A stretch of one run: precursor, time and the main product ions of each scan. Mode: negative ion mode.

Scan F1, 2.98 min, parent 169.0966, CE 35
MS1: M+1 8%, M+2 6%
66.0331 (4) | 71.0120 (9) | 96.9589 (2) | 122.1144 (3) | 125.0954 (6)
140.0700 (3) | 142.1215 (3) | 150.9871 (4) | 169.0965 (100)

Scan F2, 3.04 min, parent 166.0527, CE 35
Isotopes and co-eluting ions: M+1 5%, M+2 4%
59.0108 (5) | 63.0850 (7) | 68.9940 (9) | 81.9515 (100) | 112.0751 (6)
125.0949 (9) | 150.9865 (11)

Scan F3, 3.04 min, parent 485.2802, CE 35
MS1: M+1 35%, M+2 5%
53.9184 (1) | 53.9213 (5) | 61.9788 (1) | 131.8725 (1) | 469.2482 (1)
485.2804 (100)

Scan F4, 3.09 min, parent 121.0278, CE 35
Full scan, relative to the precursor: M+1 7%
50.5471 (1) | 89.2379 (1) | 89.6383 (2) | 93.0330 (6) | 93.2465 (2)
94.9429 (2) | 121.0279 (100)

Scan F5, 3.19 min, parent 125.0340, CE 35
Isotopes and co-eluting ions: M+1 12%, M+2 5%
50.5324 (9) | 91.2411 (11) | 110.8917 (10) | 125.0338 (100)

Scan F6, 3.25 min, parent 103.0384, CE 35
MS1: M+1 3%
57.0331 (54) | 59.0123 (10) | 59.0235 (2) | 59.0487 (3) | 60.0076 (10)
85.0278 (3) | 93.0509 (1) | 101.0229 (2) | 103.0384 (100)

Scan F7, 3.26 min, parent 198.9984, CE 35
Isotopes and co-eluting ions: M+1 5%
58.9923 (21) | 68.9942 (27) | 128.9539 (2) | 128.9952 (100) | 146.9859 (16)
180.9427 (2) | 181.1329 (6)

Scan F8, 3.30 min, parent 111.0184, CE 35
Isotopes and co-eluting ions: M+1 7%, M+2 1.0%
65.9971 (1) | 71.9309 (1) | 83.0122 (2) | 111.0184 (100)

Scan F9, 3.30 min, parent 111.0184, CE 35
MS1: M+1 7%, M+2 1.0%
53.9899 (6) | 68.9942 (100) | 69.0330 (12) | 91.9849 (6) | 95.9513 (7)

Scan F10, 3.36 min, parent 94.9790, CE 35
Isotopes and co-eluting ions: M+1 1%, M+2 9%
76.9684 (100) | 94.9789 (66)

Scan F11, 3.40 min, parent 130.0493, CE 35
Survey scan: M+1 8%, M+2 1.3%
88.0388 (100) | 89.0420 (4) | 130.0491 (10)

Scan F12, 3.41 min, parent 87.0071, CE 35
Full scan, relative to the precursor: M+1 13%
59.0124 (9) | 81.0442 (8) | 87.0071 (100)

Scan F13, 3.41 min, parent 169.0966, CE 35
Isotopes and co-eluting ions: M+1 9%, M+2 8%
57.9524 (4) | 63.9090 (5) | 71.0121 (6) | 72.0713 (4) | 81.9517 (6)
125.0957 (13) | 152.1067 (6) | 169.0966 (100)

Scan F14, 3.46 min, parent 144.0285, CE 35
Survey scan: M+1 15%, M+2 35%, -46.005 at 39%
59.0123 (41) | 74.0230 (48) | 80.8947 (40) | 87.0070 (65) | 102.0541 (100)
109.8938 (33)

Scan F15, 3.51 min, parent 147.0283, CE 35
59.0123 (78) | 85.0275 (43) | 87.0068 (57) | 104.0619 (32) | 129.0166 (31)
147.0273 (100)

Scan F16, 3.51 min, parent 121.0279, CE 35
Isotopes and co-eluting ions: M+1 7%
93.0330 (8) | 94.9916 (1) | 98.0945 (1) | 108.0204 (2) | 121.0278 (100)

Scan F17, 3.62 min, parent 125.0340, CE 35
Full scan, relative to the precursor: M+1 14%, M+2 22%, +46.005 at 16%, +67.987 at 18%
53.8503 (37) | 54.4363 (45) | 70.8621 (37) | 94.1802 (41) | 96.6618 (42)
97.0385 (40) | 106.6267 (43) | 113.8882 (51) | 125.0342 (100)

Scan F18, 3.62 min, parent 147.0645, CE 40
59.0123 (100) | 70.0284 (59) | 75.0311 (39) | 85.0279 (54) | 87.0072 (67)
147.0649 (68)

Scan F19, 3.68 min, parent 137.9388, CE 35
51.0378 (20) | 73.0280 (100) | 78.9571 (33) | 107.9498 (25)

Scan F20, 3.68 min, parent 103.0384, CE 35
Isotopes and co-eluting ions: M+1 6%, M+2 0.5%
57.0331 (12) | 59.0123 (100) | 60.0076 (5) | 103.0384 (33)

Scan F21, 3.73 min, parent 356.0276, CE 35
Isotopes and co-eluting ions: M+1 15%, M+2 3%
79.9556 (4) | 166.0163 (100)

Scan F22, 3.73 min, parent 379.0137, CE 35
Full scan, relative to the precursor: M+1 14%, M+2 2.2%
59.0123 (29) | 71.0123 (20) | 72.9916 (3) | 74.0230 (3) | 88.0388 (2)
89.0228 (100) | 116.0334 (3) | 117.0177 (38) | 135.0282 (5) | 160.0596 (5)
161.0078 (2) | 166.0166 (5) | 166.0528 (3) | 167.0191 (2) | 168.0229 (7)

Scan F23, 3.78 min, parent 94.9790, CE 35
76.9684 (100) | 94.9789 (60)

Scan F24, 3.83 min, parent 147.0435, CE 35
59.0122 (100) | 59.8888 (22) | 85.0280 (46) | 87.0069 (50) | 121.0739 (21)

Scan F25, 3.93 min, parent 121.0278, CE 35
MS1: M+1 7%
79.9555 (2) | 93.0328 (8) | 94.9915 (2) | 108.0198 (2) | 121.0278 (100)

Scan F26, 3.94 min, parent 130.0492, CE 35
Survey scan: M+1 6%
58.0283 (14) | 87.0435 (3) | 88.0387 (100) | 89.0420 (3) | 130.0492 (16)

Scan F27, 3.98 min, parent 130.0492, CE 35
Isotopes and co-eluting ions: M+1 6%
59.0123 (28) | 60.0351 (32) | 88.0389 (100) | 90.0453 (28) | 90.0511 (20)
91.0491 (29) | 92.0326 (22) | 103.9185 (24) | 112.9836 (27) | 115.0189 (37)

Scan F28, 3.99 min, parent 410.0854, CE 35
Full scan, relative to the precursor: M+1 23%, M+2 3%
79.9555 (4) | 166.0162 (100)

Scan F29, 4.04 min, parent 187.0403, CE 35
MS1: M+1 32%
71.0123 (3) | 114.0228 (2) | 115.0191 (48) | 116.0225 (3) | 187.0401 (100)

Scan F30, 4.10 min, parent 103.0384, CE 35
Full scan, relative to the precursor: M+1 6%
57.0330 (5) | 59.0123 (70) | 60.0075 (4) | 73.0279 (100) | 103.0384 (33)

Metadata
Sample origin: Mus musculus
Acquired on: Thermo Q Exactive Orbitrap
Genotype: wild type dam
Health: normal pregnancy (euglycemic)
Time: embryonic day 15
Treatment: 13C-glucose infusion of dam for 3 hours
Material: fetal brain
Title: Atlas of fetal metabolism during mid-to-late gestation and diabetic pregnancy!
